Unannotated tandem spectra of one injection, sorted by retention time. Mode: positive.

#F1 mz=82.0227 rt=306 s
56.9655	100
70.0558	25
79.0187	5

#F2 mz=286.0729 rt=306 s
56.9655	11
209.0117	15
215.0698	20
233.0116	44
234.9320	14
245.0460	12
251.0223	50
252.9432	24
254.0512	20
257.0804	100
262.9279	56
263.0560	50
280.9384	22
286.0733	10

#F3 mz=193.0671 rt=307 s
56.9655	29
103.0068	4
107.0074	9
111.9993	9
121.0047	56
130.0099	100
133.0143	9
139.0152	15
142.0195	12
144.0197	22
149.0234	13
153.0256	25
158.0410	5
167.0412	6

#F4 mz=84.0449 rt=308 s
56.0502	20
67.0547	1
84.0448	100

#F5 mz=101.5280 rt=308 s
56.9655	100
70.0131	16
79.0183	50
88.0236	16

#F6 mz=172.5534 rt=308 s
56.9654	3
80.9931	5
97.0079	4
99.0036	30
104.0089	6
121.0047	4
122.0193	100
130.0099	9
130.9664	4
132.0035	36
145.0351	12
148.9767	4
150.0140	94

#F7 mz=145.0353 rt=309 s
60.9872	5
78.9976	8
97.0080	11
104.0087	4
121.9661	7
122.0193	100
145.0351	13

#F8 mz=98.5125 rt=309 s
56.9655	100

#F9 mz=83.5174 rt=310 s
56.0502	100
56.3597	46
58.5343	40
64.8989	41
71.1766	87
71.1799	43
76.7460	44
77.5677	49

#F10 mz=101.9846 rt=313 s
56.9655	100
70.0131	14
79.0183	49
88.0235	26

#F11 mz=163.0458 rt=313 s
80.9455	6
84.9602	5
103.0546	5
105.0338	5
116.9663	10
122.0192	6
131.0493	5
138.0338	9
139.9820	22
140.0297	100
163.0457	58

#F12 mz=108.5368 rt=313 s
56.9655	24
64.9935	4
67.0549	19
77.0017	6
86.0067	100
95.0122	9
95.0312	9

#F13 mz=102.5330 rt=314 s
56.9655	100
70.0129	9
79.0184	35
88.0235	20

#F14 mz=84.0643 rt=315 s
56.0502	100
67.0549	4
77.8742	3

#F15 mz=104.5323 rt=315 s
58.0659	9
60.0814	8
60.9584	100
72.0095	6
81.0148	33
90.0199	15
97.0079	5

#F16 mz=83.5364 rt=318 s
56.0503	100
71.0538	29
71.0569	37

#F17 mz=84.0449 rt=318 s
56.0502	21
71.0718	3
84.0448	100

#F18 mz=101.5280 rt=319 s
56.9655	100
70.0131	16
79.0183	49
88.0235	17

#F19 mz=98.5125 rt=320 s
56.9655	100

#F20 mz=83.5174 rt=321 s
51.4241	22
56.0502	100
57.3896	21
71.1768	47
71.1801	25
79.3602	20

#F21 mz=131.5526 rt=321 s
69.0704	3
78.9975	5
80.9930	5
86.0968	53
97.0079	14
99.0036	52
104.0089	4
122.0193	100

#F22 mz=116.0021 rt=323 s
56.9655	26
60.0450	4
70.0657	100
71.0499	3
88.0762	4

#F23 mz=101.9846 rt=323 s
56.9655	100
70.0132	12
79.0184	47
88.0236	23

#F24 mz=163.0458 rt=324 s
80.9454	5
84.9602	6
103.0546	3
105.0337	4
116.9662	11
122.0191	7
131.0490	5
138.0338	7
139.9820	17
140.0297	100
163.0457	55

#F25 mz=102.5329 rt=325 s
56.9655	100
70.0130	12
79.0183	36
88.0235	21

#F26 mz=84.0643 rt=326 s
54.0144	3
56.0502	100
60.9583	4

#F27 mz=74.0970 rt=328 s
56.0502	21
57.0342	9
57.0706	2
74.0969	100

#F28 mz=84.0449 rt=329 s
56.0502	18
79.9265	1
84.0448	100

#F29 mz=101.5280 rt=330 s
56.9655	100
70.0131	17
79.0183	51
88.0235	16

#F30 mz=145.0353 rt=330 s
60.9871	4
62.9297	4
78.9975	8
97.0079	11
104.0087	4
121.9662	9
122.0193	100
145.0350	16

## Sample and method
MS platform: Q Exactive Plus
Extract: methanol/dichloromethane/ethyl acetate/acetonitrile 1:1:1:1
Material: backyard soil
Method: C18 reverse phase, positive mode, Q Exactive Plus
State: CA
Setting: city: Ladera Ranch
Title: Universtiy of Oklahoma USA soils 2019
